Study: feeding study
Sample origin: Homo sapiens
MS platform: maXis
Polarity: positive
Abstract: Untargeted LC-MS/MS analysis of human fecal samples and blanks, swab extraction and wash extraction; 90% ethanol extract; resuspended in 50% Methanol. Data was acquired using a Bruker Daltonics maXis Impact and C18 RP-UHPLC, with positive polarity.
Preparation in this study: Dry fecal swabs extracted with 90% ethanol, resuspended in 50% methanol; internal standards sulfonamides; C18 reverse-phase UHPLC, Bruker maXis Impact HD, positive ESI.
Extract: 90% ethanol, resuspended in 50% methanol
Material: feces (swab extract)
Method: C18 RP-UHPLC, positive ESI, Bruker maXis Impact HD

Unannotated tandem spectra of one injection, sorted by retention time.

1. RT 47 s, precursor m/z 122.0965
77.0380 Th, 25;
78.0425 Th, 4;
79.0541 Th, 38;
80.0570 Th, 6;
91.0547 Th, 4;
95.0478 Th, 12;
103.0543 Th, 71;
104.0599 Th, 5;
105.0445 Th, 18;
105.0696 Th, 100;
106.0736 Th, 8

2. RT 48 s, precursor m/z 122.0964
77.0382 Th, 38;
79.0536 Th, 43;
80.0579 Th, 5;
95.0485 Th, 13;
103.0540 Th, 69;
104.0586 Th, 9;
105.0457 Th, 19;
105.0700 Th, 100;
106.0722 Th, 15

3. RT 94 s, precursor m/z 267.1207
96.0455 Th, 4;
103.0530 Th, 19;
107.0505 Th, 5;
109.0610 Th, 5;
111.0799 Th, 3;
119.0828 Th, 3;
120.0803 Th, 100;
121.0656 Th, 5;
121.0825 Th, 11;
123.0800 Th, 9;
145.1021 Th, 5;
169.0869 Th, 4;
209.0799 Th, 3;
267.1177 Th, 8

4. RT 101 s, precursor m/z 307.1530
107.0506 Th, 4;
123.0796 Th, 5;
130.0616 Th, 4;
162.0560 Th, 10;
251.1259 Th, 6;
264.0171 Th, 4;
282.0262 Th, 4;
305.1582 Th, 100

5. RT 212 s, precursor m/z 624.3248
197.1293 Th, 3;
214.1553 Th, 4;
477.9912 Th, 3;
540.0087 Th, 12;
558.0181 Th, 5;
622.0309 Th, 100

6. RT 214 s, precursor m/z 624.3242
477.9914 Th, 5;
540.0073 Th, 12;
558.0178 Th, 4;
622.0307 Th, 100

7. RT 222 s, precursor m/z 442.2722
72.0807 Th, 5;
107.0495 Th, 10;
149.0602 Th, 6;
205.1342 Th, 19;
206.1187 Th, 100;
207.1220 Th, 15;
220.1344 Th, 6;
223.1457 Th, 3;
276.2080 Th, 8;
277.1929 Th, 11;
294.2183 Th, 8;
425.2466 Th, 6;
442.2714 Th, 21

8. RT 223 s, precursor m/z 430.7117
86.0968 Th, 17;
110.0717 Th, 3;
130.0661 Th, 6;
157.0766 Th, 39;
158.0790 Th, 5;
159.0922 Th, 5;
171.0928 Th, 5;
203.0827 Th, 100;
204.0857 Th, 13;
212.1232 Th, 3;
215.1394 Th, 4;
234.1021 Th, 3;
268.0923 Th, 6;
270.1601 Th, 4;
283.1016 Th, 4;
284.0870 Th, 5;
312.0811 Th, 10;
316.1676 Th, 10;
329.1083 Th, 14;
330.1147 Th, 5

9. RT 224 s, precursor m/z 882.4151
86.0952 Th, 5;
136.0768 Th, 10;
187.1451 Th, 45;
215.1398 Th, 57;
216.1431 Th, 5;
241.0857 Th, 6;
243.1346 Th, 9;
249.1647 Th, 6;
259.0939 Th, 36;
260.0946 Th, 5;
297.1098 Th, 23;
326.1727 Th, 8;
344.1836 Th, 49;
345.1872 Th, 6;
372.1800 Th, 36;
373.1811 Th, 7;
410.1946 Th, 10;
427.2224 Th, 5;
445.2367 Th, 10;
455.2186 Th, 23;
473.2263 Th, 100;
474.2295 Th, 23;
475.2339 Th, 6;
540.3133 Th, 5;
558.3169 Th, 20;
559.3151 Th, 10;
568.3027 Th, 18;
569.3058 Th, 7;
586.3103 Th, 57;
587.3167 Th, 17;
588.3212 Th, 5;
636.2901 Th, 6;
668.2841 Th, 6;
749.3784 Th, 18;
750.3796 Th, 8;
882.4135 Th, 22

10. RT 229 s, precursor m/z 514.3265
70.0647 Th, 5;
86.0968 Th, 13;
187.1087 Th, 100;
187.1443 Th, 6;
188.1114 Th, 11;
197.1292 Th, 22;
215.1402 Th, 7;
300.1942 Th, 5;
310.2142 Th, 4

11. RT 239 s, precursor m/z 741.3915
120.0816 Th, 1;
303.1698 Th, 1;
415.2060 Th, 1;
427.1942 Th, 1;
619.2393 Th, 1;
741.3920 Th, 100

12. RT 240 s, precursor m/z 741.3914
123.0444 Th, 1;
182.0817 Th, 1;
192.1046 Th, 1;
209.0813 Th, 1;
213.1245 Th, 1;
223.0953 Th, 1;
263.1427 Th, 1;
267.1217 Th, 1;
283.1199 Th, 1;
285.1597 Th, 1;
303.1707 Th, 1;
319.1490 Th, 1;
323.1793 Th, 1;
329.1546 Th, 1;
337.1275 Th, 1;
337.1867 Th, 1;
339.0610 Th, 1;
341.1596 Th, 1;
345.1526 Th, 1;
351.1763 Th, 1;
367.1726 Th, 1;
385.1895 Th, 1;
397.1858 Th, 1;
399.2054 Th, 1;
405.1530 Th, 1;
409.1952 Th, 1;
411.1676 Th, 1;
411.2053 Th, 1;
413.2220 Th, 1;
425.1779 Th, 1;
427.1963 Th, 2;
431.1890 Th, 2;
576.2658 Th, 1;
605.2876 Th, 1;
623.3062 Th, 2;
741.3923 Th, 100

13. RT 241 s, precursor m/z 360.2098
86.0968 Th, 97;
87.0460 Th, 33;
89.0592 Th, 48;
97.0659 Th, 69;
99.0452 Th, 47;
110.0699 Th, 63;
111.0443 Th, 79;
121.1023 Th, 37;
123.0439 Th, 47;
123.0801 Th, 69;
133.0888 Th, 100;
135.0817 Th, 45;
137.0584 Th, 35;
139.1149 Th, 40;
141.0912 Th, 52;
145.0507 Th, 42;
150.0918 Th, 33;
151.1143 Th, 77;
157.0216 Th, 35;
161.1288 Th, 33;
163.0266 Th, 66;
167.0901 Th, 40;
180.1026 Th, 43;
181.0979 Th, 38;
189.0479 Th, 55;
197.0794 Th, 33;
200.1856 Th, 49;
217.1461 Th, 48;
221.1422 Th, 33;
233.0714 Th, 51;
239.1340 Th, 39;
257.1299 Th, 49;
277.0985 Th, 50;
327.1360 Th, 47;
337.1718 Th, 78;
358.2000 Th, 49

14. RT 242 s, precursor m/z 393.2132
99.0454 Th, 6;
119.0868 Th, 3;
120.0804 Th, 3;
121.0641 Th, 5;
123.0809 Th, 5;
124.0768 Th, 22;
129.1007 Th, 4;
133.0843 Th, 3;
134.0969 Th, 3;
145.1035 Th, 4;
149.0263 Th, 5;
155.0676 Th, 3;
180.1029 Th, 100;
181.1061 Th, 11;
197.0818 Th, 5;
209.0759 Th, 3;
212.1096 Th, 10;
226.1240 Th, 13;
237.1101 Th, 5;
261.1373 Th, 4;
271.1224 Th, 93;
272.1273 Th, 36;
273.1336 Th, 3;
287.1469 Th, 5;
303.1699 Th, 12;
305.1610 Th, 3;
347.1692 Th, 5;
349.1884 Th, 4;
391.1943 Th, 8

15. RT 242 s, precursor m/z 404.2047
89.0615 Th, 9;
91.0528 Th, 7;
95.0861 Th, 9;
120.0793 Th, 7;
121.0993 Th, 7;
123.0814 Th, 10;
125.0924 Th, 9;
129.0522 Th, 8;
136.0767 Th, 9;
137.0607 Th, 8;
139.0126 Th, 9;
139.0424 Th, 7;
166.0848 Th, 7;
173.0788 Th, 8;
180.1031 Th, 15;
183.0998 Th, 11;
185.0842 Th, 7;
190.0890 Th, 8;
195.1042 Th, 8;
211.1007 Th, 10;
223.0993 Th, 7;
237.1085 Th, 7;
245.1229 Th, 8;
249.0865 Th, 8;
255.1221 Th, 8;
280.1404 Th, 9;
292.1165 Th, 8;
301.1533 Th, 7;
339.1811 Th, 8;
349.1909 Th, 8;
375.2073 Th, 7;
391.2001 Th, 8;
401.1969 Th, 10;
401.6919 Th, 12;
402.2898 Th, 8;
404.2067 Th, 100

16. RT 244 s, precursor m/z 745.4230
137.0589 Th, 1;
180.1041 Th, 1;
182.0842 Th, 1;
197.0781 Th, 1;
209.0799 Th, 2;
223.0975 Th, 1;
227.0603 Th, 1;
245.0733 Th, 1;
263.1490 Th, 1;
283.1188 Th, 1;
303.1694 Th, 2;
333.1476 Th, 1;
365.2020 Th, 1;
367.1727 Th, 1;
371.1715 Th, 1;
383.1712 Th, 1;
395.1719 Th, 1;
399.2087 Th, 1;
412.2050 Th, 1;
413.1712 Th, 1;
413.2098 Th, 1;
415.1922 Th, 1;
425.1710 Th, 1;
429.2111 Th, 1;
431.1941 Th, 1;
468.2140 Th, 2;
482.2372 Th, 1;
555.1970 Th, 1;
606.2853 Th, 1;
619.2458 Th, 2;
623.3105 Th, 2;
624.3013 Th, 2;
625.2949 Th, 1;
645.2743 Th, 1;
742.3898 Th, 3;
745.4243 Th, 100

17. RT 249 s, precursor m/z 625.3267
343.1664 Th, 4;
344.1749 Th, 4;
393.9751 Th, 3;
477.9915 Th, 4;
501.2488 Th, 5;
540.0090 Th, 14;
558.0206 Th, 4;
622.0316 Th, 100;
623.0338 Th, 24;
625.3264 Th, 7

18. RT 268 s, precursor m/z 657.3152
124.0764 Th, 18;
133.0847 Th, 10;
164.0710 Th, 26;
181.0480 Th, 11;
193.1372 Th, 20;
219.1122 Th, 14;
236.0918 Th, 13;
280.0840 Th, 13;
301.1569 Th, 46;
302.1583 Th, 12;
303.1341 Th, 56;
304.1418 Th, 22;
305.1533 Th, 22;
321.1439 Th, 15;
329.1509 Th, 18;
333.1444 Th, 10;
343.1654 Th, 14;
345.1462 Th, 23;
401.1736 Th, 12;
411.1613 Th, 16;
413.1735 Th, 17;
429.1672 Th, 89;
430.1701 Th, 23;
431.1803 Th, 37;
447.1780 Th, 57;
448.1786 Th, 14;
449.1896 Th, 20;
456.2157 Th, 13;
498.2286 Th, 14;
516.2356 Th, 62;
517.2379 Th, 16;
534.2469 Th, 97;
535.2519 Th, 26;
639.3008 Th, 23;
655.2949 Th, 14;
657.3145 Th, 100

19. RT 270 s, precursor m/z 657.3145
124.0768 Th, 9;
133.0845 Th, 11;
180.1027 Th, 9;
193.1330 Th, 18;
215.1394 Th, 12;
257.1286 Th, 14;
280.0815 Th, 8;
286.1311 Th, 9;
287.1444 Th, 9;
301.1561 Th, 45;
303.1354 Th, 42;
304.1416 Th, 15;
305.1508 Th, 14;
324.1079 Th, 11;
329.1554 Th, 10;
341.1550 Th, 8;
342.1209 Th, 11;
345.1464 Th, 27;
413.1784 Th, 8;
429.1677 Th, 59;
430.1703 Th, 12;
431.1826 Th, 29;
447.1772 Th, 39;
448.1826 Th, 14;
449.1938 Th, 11;
456.2150 Th, 15;
498.2223 Th, 19;
514.2177 Th, 10;
516.2371 Th, 37;
517.2339 Th, 8;
534.2452 Th, 52;
535.2490 Th, 17;
639.3076 Th, 17;
640.3076 Th, 8;
655.2954 Th, 8;
657.3157 Th, 100

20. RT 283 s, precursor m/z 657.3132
123.0421 Th, 14;
123.0794 Th, 12;
209.0764 Th, 12;
211.0958 Th, 12;
223.0951 Th, 11;
289.1512 Th, 16;
301.1540 Th, 51;
303.1341 Th, 25;
309.1306 Th, 16;
317.1517 Th, 22;
327.1390 Th, 15;
329.1502 Th, 16;
339.1510 Th, 25;
341.1527 Th, 15;
343.1237 Th, 13;
345.1558 Th, 12;
367.1747 Th, 15;
369.1913 Th, 13;
383.1678 Th, 13;
383.1992 Th, 11;
401.1736 Th, 13;
413.1738 Th, 13;
427.1521 Th, 42;
428.1490 Th, 15;
429.1664 Th, 77;
430.1651 Th, 15;
431.1795 Th, 25;
445.1610 Th, 100;
446.1633 Th, 31;
447.1777 Th, 35;
498.2259 Th, 16;
514.2172 Th, 16;
532.2341 Th, 29;
637.2966 Th, 11;
655.2953 Th, 49;
657.3088 Th, 30

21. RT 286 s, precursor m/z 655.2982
123.0407 Th, 12;
124.0755 Th, 14;
133.0839 Th, 11;
137.0589 Th, 24;
180.1013 Th, 18;
197.0788 Th, 15;
209.0788 Th, 15;
223.0950 Th, 15;
251.1269 Th, 9;
289.1548 Th, 10;
295.1530 Th, 10;
301.1544 Th, 22;
303.1338 Th, 14;
303.1679 Th, 12;
317.1486 Th, 16;
323.1469 Th, 9;
329.1534 Th, 21;
339.1419 Th, 10;
343.1297 Th, 22;
353.1594 Th, 9;
397.1766 Th, 10;
427.1553 Th, 22;
428.1488 Th, 11;
429.1665 Th, 67;
430.1680 Th, 16;
431.1835 Th, 14;
445.1613 Th, 100;
446.1634 Th, 28;
447.1756 Th, 23;
496.2078 Th, 14;
508.1984 Th, 9;
514.2204 Th, 12;
532.2278 Th, 25;
533.2226 Th, 10;
534.2368 Th, 10;
655.2979 Th, 31

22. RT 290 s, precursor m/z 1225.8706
337.2550 Th, 4;
355.2639 Th, 88;
356.2676 Th, 23;
357.2701 Th, 4;
373.2741 Th, 100;
374.2785 Th, 28;
375.2784 Th, 5;
391.2839 Th, 20;
392.2875 Th, 5;
799.5695 Th, 5;
817.5811 Th, 7;
818.5864 Th, 4

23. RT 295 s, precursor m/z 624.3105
89.0595 Th, 4;
133.0852 Th, 6;
289.1561 Th, 5;
299.1394 Th, 10;
301.1548 Th, 22;
302.1600 Th, 6;
305.1505 Th, 4;
408.1920 Th, 3;
414.1794 Th, 11;
415.1825 Th, 4;
464.2188 Th, 6;
466.1983 Th, 5;
468.2130 Th, 35;
469.2162 Th, 10;
477.9885 Th, 5;
480.2118 Th, 4;
482.2272 Th, 6;
498.2237 Th, 7;
499.2292 Th, 5;
500.2386 Th, 7;
540.0058 Th, 12;
558.0172 Th, 3;
587.2868 Th, 10;
588.2889 Th, 5;
605.2977 Th, 13;
606.2996 Th, 5;
622.0285 Th, 100;
624.3113 Th, 6

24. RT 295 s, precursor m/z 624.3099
89.0594 Th, 3;
133.0860 Th, 4;
289.1542 Th, 3;
299.1391 Th, 8;
301.1547 Th, 13;
302.1580 Th, 4;
393.9696 Th, 3;
414.1786 Th, 7;
464.2182 Th, 6;
466.1960 Th, 4;
468.2125 Th, 29;
469.2156 Th, 8;
477.9875 Th, 5;
482.2278 Th, 5;
498.2252 Th, 5;
499.2268 Th, 5;
500.2372 Th, 4;
540.0060 Th, 12;
558.0166 Th, 4;
587.2837 Th, 7;
605.2965 Th, 8;
606.2975 Th, 3;
622.0283 Th, 100;
624.3092 Th, 3

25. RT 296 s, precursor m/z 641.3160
89.0592 Th, 23;
102.0675 Th, 12;
124.0780 Th, 22;
133.0857 Th, 32;
144.0779 Th, 7;
146.0939 Th, 6;
166.0872 Th, 6;
177.1125 Th, 14;
180.1012 Th, 56;
181.1052 Th, 7;
206.0813 Th, 8;
217.1193 Th, 10;
261.1103 Th, 6;
289.1534 Th, 9;
299.1380 Th, 6;
301.1545 Th, 49;
302.1562 Th, 12;
303.1690 Th, 28;
308.1121 Th, 39;
309.1179 Th, 7;
328.1403 Th, 8;
329.1489 Th, 19;
330.1500 Th, 6;
371.1595 Th, 8;
385.1772 Th, 8;
398.2076 Th, 13;
401.1731 Th, 12;
402.1767 Th, 6;
413.1685 Th, 23;
429.1649 Th, 62;
430.1672 Th, 19;
431.1806 Th, 100;
432.1852 Th, 27;
433.1926 Th, 6;
516.2328 Th, 8;
639.3008 Th, 13

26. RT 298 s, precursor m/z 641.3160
89.0597 Th, 19;
102.0671 Th, 8;
123.0397 Th, 8;
124.0791 Th, 15;
133.0855 Th, 31;
144.0773 Th, 9;
177.1099 Th, 14;
180.1010 Th, 40;
195.1000 Th, 9;
206.0806 Th, 8;
217.1194 Th, 8;
288.1431 Th, 8;
289.1524 Th, 13;
299.1350 Th, 10;
301.1541 Th, 56;
302.1575 Th, 13;
303.1688 Th, 26;
308.1134 Th, 25;
321.1418 Th, 9;
329.1487 Th, 13;
339.1411 Th, 9;
353.1566 Th, 8;
367.1647 Th, 7;
371.1585 Th, 10;
385.1770 Th, 7;
398.2038 Th, 9;
401.1715 Th, 10;
413.1706 Th, 22;
425.2273 Th, 14;
429.1661 Th, 49;
430.1676 Th, 21;
431.1807 Th, 100;
432.1845 Th, 28;
498.2261 Th, 9;
516.2332 Th, 9;
639.3073 Th, 14

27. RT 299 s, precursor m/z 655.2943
89.0599 Th, 23;
97.0638 Th, 14;
102.0676 Th, 14;
123.0400 Th, 27;
124.0788 Th, 17;
133.0851 Th, 60;
144.0748 Th, 29;
166.0880 Th, 24;
177.1108 Th, 27;
181.0812 Th, 15;
188.1029 Th, 18;
209.0767 Th, 16;
221.1368 Th, 12;
237.1098 Th, 12;
267.1178 Th, 13;
273.1239 Th, 11;
289.1512 Th, 46;
295.1490 Th, 15;
301.1516 Th, 14;
317.1435 Th, 13;
326.1567 Th, 29;
369.1903 Th, 12;
401.1690 Th, 12;
425.2228 Th, 100;
426.2289 Th, 19;
427.1463 Th, 18;
428.1789 Th, 11;
429.1646 Th, 11;
441.1938 Th, 13;
445.1588 Th, 57;
446.1605 Th, 15;
447.1754 Th, 41;
459.1979 Th, 15;
532.2264 Th, 24;
638.2643 Th, 11;
655.2897 Th, 20

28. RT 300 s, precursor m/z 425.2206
113.0194 Th, 4;
212.0869 Th, 31;
213.0889 Th, 3;
237.1091 Th, 4;
326.1537 Th, 100;
327.1577 Th, 14;
353.2423 Th, 4;
425.2209 Th, 55

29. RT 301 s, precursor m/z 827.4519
99.0444 Th, 4;
123.0405 Th, 3;
124.0787 Th, 3;
133.0844 Th, 5;
172.0921 Th, 4;
177.1087 Th, 6;
197.0764 Th, 8;
209.0777 Th, 4;
267.1177 Th, 4;
326.1576 Th, 6;
353.2444 Th, 10;
371.2546 Th, 6;
389.2642 Th, 7;
403.2363 Th, 7;
419.1939 Th, 4;
423.1940 Th, 5;
424.2312 Th, 4;
425.2219 Th, 100;
426.2247 Th, 20;
427.1961 Th, 4;
427.2317 Th, 6;
441.2029 Th, 3;
825.4014 Th, 4

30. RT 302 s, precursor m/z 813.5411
245.1508 Th, 10;
253.1558 Th, 4;
271.1665 Th, 17;
272.1692 Th, 4;
317.2230 Th, 7;
335.2332 Th, 30;
336.2365 Th, 8;
351.2278 Th, 3;
353.2435 Th, 100;
354.2467 Th, 27;
355.2512 Th, 4;
369.2380 Th, 10;
370.2421 Th, 6;
371.2538 Th, 46;
372.2570 Th, 12;
387.2488 Th, 4;
389.2640 Th, 38;
390.2674 Th, 11

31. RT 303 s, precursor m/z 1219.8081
271.1667 Th, 7;
335.2338 Th, 15;
336.2368 Th, 5;
353.2437 Th, 88;
354.2475 Th, 27;
355.2513 Th, 4;
369.2383 Th, 4;
371.2541 Th, 46;
372.2576 Th, 13;
387.2491 Th, 5;
389.2645 Th, 100;
390.2680 Th, 29;
391.2701 Th, 5;
407.2745 Th, 8;
795.5299 Th, 5;
811.5244 Th, 9;
812.5284 Th, 7;
813.5397 Th, 23;
814.5443 Th, 12;
815.5466 Th, 3

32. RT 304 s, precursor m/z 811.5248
245.1515 Th, 7;
271.1665 Th, 10;
317.2223 Th, 4;
333.2188 Th, 6;
335.2330 Th, 18;
336.2366 Th, 5;
351.2281 Th, 30;
352.2321 Th, 8;
353.2437 Th, 68;
354.2469 Th, 18;
369.2384 Th, 100;
370.2419 Th, 28;
371.2532 Th, 38;
372.2570 Th, 9;
387.2486 Th, 46;
388.2517 Th, 12;
389.2641 Th, 28;
390.2668 Th, 8;
405.2585 Th, 5;
407.2745 Th, 4

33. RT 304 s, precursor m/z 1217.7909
271.1673 Th, 7;
335.2338 Th, 16;
336.2366 Th, 5;
353.2443 Th, 92;
354.2472 Th, 26;
355.2508 Th, 4;
369.2395 Th, 12;
371.2548 Th, 52;
372.2589 Th, 13;
387.2488 Th, 17;
388.2509 Th, 5;
389.2646 Th, 100;
390.2677 Th, 28;
391.2722 Th, 4;
405.2594 Th, 10;
407.2744 Th, 12;
408.2786 Th, 4;
795.5251 Th, 3;
811.5267 Th, 16;
812.5305 Th, 9;
813.5399 Th, 13;
814.5438 Th, 6

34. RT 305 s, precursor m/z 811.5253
243.1357 Th, 5;
245.1500 Th, 10;
271.1669 Th, 15;
272.1698 Th, 4;
317.2236 Th, 3;
323.2320 Th, 5;
333.2180 Th, 5;
335.2328 Th, 28;
336.2375 Th, 7;
351.2274 Th, 29;
352.2323 Th, 7;
353.2434 Th, 95;
354.2473 Th, 28;
355.2510 Th, 4;
369.2388 Th, 100;
370.2408 Th, 25;
371.2538 Th, 51;
372.2581 Th, 10;
387.2480 Th, 46;
388.2511 Th, 9;
389.2639 Th, 38;
390.2672 Th, 12;
405.2574 Th, 6;
407.2722 Th, 4

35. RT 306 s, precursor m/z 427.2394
107.0839 Th, 3;
109.0636 Th, 4;
109.0982 Th, 4;
121.0610 Th, 5;
121.0976 Th, 4;
123.0407 Th, 12;
123.0781 Th, 6;
127.1087 Th, 3;
133.0601 Th, 4;
133.0984 Th, 5;
135.1128 Th, 3;
159.1144 Th, 5;
161.0934 Th, 4;
179.0653 Th, 5;
181.0818 Th, 8;
183.0618 Th, 4;
183.1107 Th, 4;
193.0822 Th, 4;
193.1192 Th, 3;
195.0965 Th, 4;
197.0756 Th, 9;
209.0749 Th, 5;
235.1246 Th, 3;
237.1083 Th, 3;
241.1553 Th, 4;
245.1507 Th, 3;
251.1812 Th, 4;
255.1151 Th, 4;
335.2363 Th, 4;
352.2309 Th, 5;
353.2430 Th, 10;
354.2494 Th, 5;
377.2777 Th, 3;
395.2895 Th, 3;
425.2173 Th, 5;
427.2412 Th, 100

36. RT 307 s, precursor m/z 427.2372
95.0837 Th, 13;
97.0631 Th, 9;
99.0422 Th, 9;
109.1010 Th, 11;
113.0567 Th, 8;
118.0877 Th, 5;
123.0413 Th, 25;
123.0784 Th, 26;
123.1138 Th, 6;
137.0569 Th, 5;
137.0932 Th, 7;
138.0956 Th, 5;
139.0742 Th, 8;
149.0941 Th, 5;
163.0731 Th, 5;
173.1302 Th, 9;
179.0647 Th, 8;
179.1037 Th, 6;
181.0828 Th, 22;
193.0796 Th, 8;
197.0730 Th, 6;
201.1241 Th, 8;
207.0973 Th, 10;
209.0755 Th, 10;
221.1133 Th, 7;
223.0949 Th, 11;
235.1272 Th, 5;
237.1078 Th, 17;
255.1159 Th, 11;
267.1155 Th, 5;
295.1508 Th, 8;
301.1503 Th, 6;
326.1557 Th, 6;
353.2386 Th, 6;
425.2064 Th, 9;
427.2395 Th, 100

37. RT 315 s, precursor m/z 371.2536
105.0685 Th, 5;
119.0841 Th, 8;
121.1001 Th, 6;
131.0839 Th, 6;
133.0987 Th, 7;
145.0992 Th, 14;
147.1140 Th, 8;
157.0998 Th, 12;
159.1150 Th, 17;
169.0993 Th, 5;
171.1147 Th, 9;
173.1292 Th, 7;
183.1136 Th, 8;
185.1298 Th, 10;
187.1480 Th, 5;
197.1297 Th, 10;
199.1448 Th, 9;
209.1297 Th, 5;
211.1465 Th, 11;
225.1622 Th, 8;
227.1392 Th, 5;
229.1565 Th, 5;
237.1607 Th, 8;
239.1772 Th, 5;
245.1510 Th, 7;
247.1672 Th, 5;
252.1850 Th, 6;
253.1914 Th, 7;
259.1666 Th, 14;
265.1913 Th, 6;
301.2122 Th, 5;
335.2307 Th, 13;
353.2438 Th, 48;
354.2460 Th, 12;
355.2566 Th, 7;
371.2533 Th, 100

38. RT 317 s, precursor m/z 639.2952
123.0391 Th, 9;
123.0791 Th, 7;
124.0752 Th, 7;
137.0534 Th, 10;
181.0807 Th, 8;
193.0797 Th, 8;
209.0753 Th, 11;
209.1253 Th, 10;
223.0925 Th, 8;
237.1093 Th, 8;
293.1428 Th, 7;
301.1505 Th, 74;
302.1548 Th, 24;
303.1275 Th, 12;
323.1453 Th, 10;
328.1378 Th, 18;
329.1454 Th, 16;
330.1508 Th, 8;
341.1518 Th, 9;
355.2579 Th, 35;
356.2615 Th, 11;
371.1578 Th, 8;
401.1630 Th, 16;
402.1723 Th, 8;
411.1546 Th, 7;
413.1673 Th, 15;
414.1695 Th, 9;
429.1613 Th, 100;
430.1648 Th, 24;
431.1753 Th, 68;
432.1809 Th, 19;
516.2264 Th, 48;
517.2315 Th, 23;
621.2809 Th, 7;
637.2840 Th, 7;
639.2933 Th, 44

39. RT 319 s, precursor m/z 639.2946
99.0422 Th, 11;
123.0387 Th, 11;
123.0789 Th, 10;
137.0556 Th, 11;
197.0745 Th, 9;
209.0756 Th, 13;
253.1026 Th, 8;
255.1116 Th, 10;
265.0981 Th, 7;
301.1516 Th, 100;
302.1557 Th, 23;
303.1325 Th, 12;
303.1622 Th, 8;
311.1459 Th, 11;
323.1445 Th, 12;
325.1545 Th, 7;
328.1417 Th, 14;
329.1501 Th, 18;
353.1473 Th, 9;
355.2588 Th, 15;
367.1675 Th, 11;
371.1653 Th, 9;
381.1823 Th, 11;
383.1606 Th, 8;
397.1800 Th, 7;
401.1731 Th, 12;
413.1678 Th, 21;
429.1615 Th, 99;
430.1651 Th, 25;
431.1763 Th, 71;
432.1794 Th, 13;
516.2282 Th, 49;
517.2302 Th, 12;
621.2819 Th, 8;
637.2863 Th, 12;
639.2906 Th, 48

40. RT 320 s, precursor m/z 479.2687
95.0852 Th, 8;
97.0621 Th, 11;
107.0842 Th, 9;
113.0586 Th, 11;
121.0987 Th, 7;
123.0539 Th, 100;
123.0793 Th, 15;
125.0936 Th, 7;
137.0568 Th, 8;
146.0571 Th, 7;
157.0142 Th, 7;
162.0533 Th, 9;
165.0856 Th, 7;
177.0867 Th, 8;
197.0765 Th, 8;
207.0745 Th, 8;
209.0752 Th, 12;
237.1086 Th, 10;
249.1085 Th, 7;
255.0961 Th, 8;
258.2214 Th, 7;
267.1174 Th, 9;
275.1977 Th, 6;
285.2010 Th, 6;
286.2133 Th, 31;
287.2147 Th, 9;
293.1344 Th, 7;
295.1466 Th, 7;
302.2096 Th, 26;
303.2072 Th, 8;
304.2175 Th, 10;
315.1873 Th, 7;
330.2011 Th, 27;
347.2296 Th, 24;
477.2740 Th, 8;
479.2684 Th, 9
